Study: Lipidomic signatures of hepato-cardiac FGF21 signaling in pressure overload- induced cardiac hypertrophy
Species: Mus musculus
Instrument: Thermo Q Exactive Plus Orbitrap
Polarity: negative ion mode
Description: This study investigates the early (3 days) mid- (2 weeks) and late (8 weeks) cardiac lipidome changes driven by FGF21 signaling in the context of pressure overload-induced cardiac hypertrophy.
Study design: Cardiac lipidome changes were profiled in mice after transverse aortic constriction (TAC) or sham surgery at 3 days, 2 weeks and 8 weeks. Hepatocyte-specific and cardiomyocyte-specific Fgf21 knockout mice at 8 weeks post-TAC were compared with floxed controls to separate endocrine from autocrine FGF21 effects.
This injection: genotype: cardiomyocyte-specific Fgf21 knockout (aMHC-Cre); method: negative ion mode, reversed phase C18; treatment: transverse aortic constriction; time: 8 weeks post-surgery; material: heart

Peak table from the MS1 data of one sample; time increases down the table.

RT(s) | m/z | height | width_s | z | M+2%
107 | 1003.674 | 6.5e4 | 4 | - | -
108 | 327.233 | 2.9e5 | 2 | 1 | -
108 | 580.235 | 5.9e4 | 3 | - | -
108 | 427.159 | 3.8e5 | 3 | 1 | -
108 | 443.154 | 2.6e5 | 3 | - | -
108 | 505.113 | 1.2e5 | 4 | - | -
108 | 502.114 | 9.1e4 | 3 | - | -
108 | 503.112 | 9.1e4 | 3 | - | -
108 | 499.115 | 6.7e4 | 4 | - | -
110 | 176.858 | 6.6e4 | 9 | - | -
111 | 210.848 | 7.5e4 | 9 | - | -
112 | 178.858 | 1.3e5 | 9 | - | -
114 | 341.004 | 7.1e4 | 14 | - | -
114 | 176.858 | 6.7e4 | 7 | - | -
115 | 507.150 | 3.5e5 | 4 | - | -
115 | 161.893 | 3.4e5 | 38 | - | -
115 | 150.888 | 3.0e5 | 5 | - | -
115 | 504.151 | 2.5e5 | 4 | - | -
115 | 505.149 | 2.3e5 | 4 | - | -
115 | 667.533 | 1.7e5 | 3 | - | -
115 | 506.151 | 1.6e5 | 4 | - | -
115 | 164.888 | 1.4e5 | 6 | - | -
115 | 509.152 | 1.4e5 | 4 | - | -
115 | 503.150 | 1.2e5 | 4 | - | -
115 | 445.191 | 1.1e5 | 3 | - | -
115 | 210.848 | 8.8e4 | 9 | - | -
115 | 429.195 | 8.6e4 | 3 | - | -
115 | 473.283 | 7.1e4 | 7 | - | -
115 | 273.017 | 6.8e4 | 13 | - | -
115 | 163.888 | 5.9e4 | 8 | - | -
116 | 501.152 | 2.0e5 | 4 | - | -
116 | 244.904 | 1.2e5 | 15 | - | -
116 | 218.877 | 1.2e5 | 21 | - | -
116 | 152.885 | 1.0e5 | 4 | - | -
117 | 349.817 | 8.9e4 | 79 | - | -
117 | 405.018 | 7.3e4 | 16 | - | -
117 | 478.114 | 6.7e4 | 4 | - | -
118 | 403.159 | 2.2e5 | 4 | - | -
118 | 419.154 | 1.7e5 | 4 | - | -
118 | 303.233 | 1.2e5 | 4 | - | -
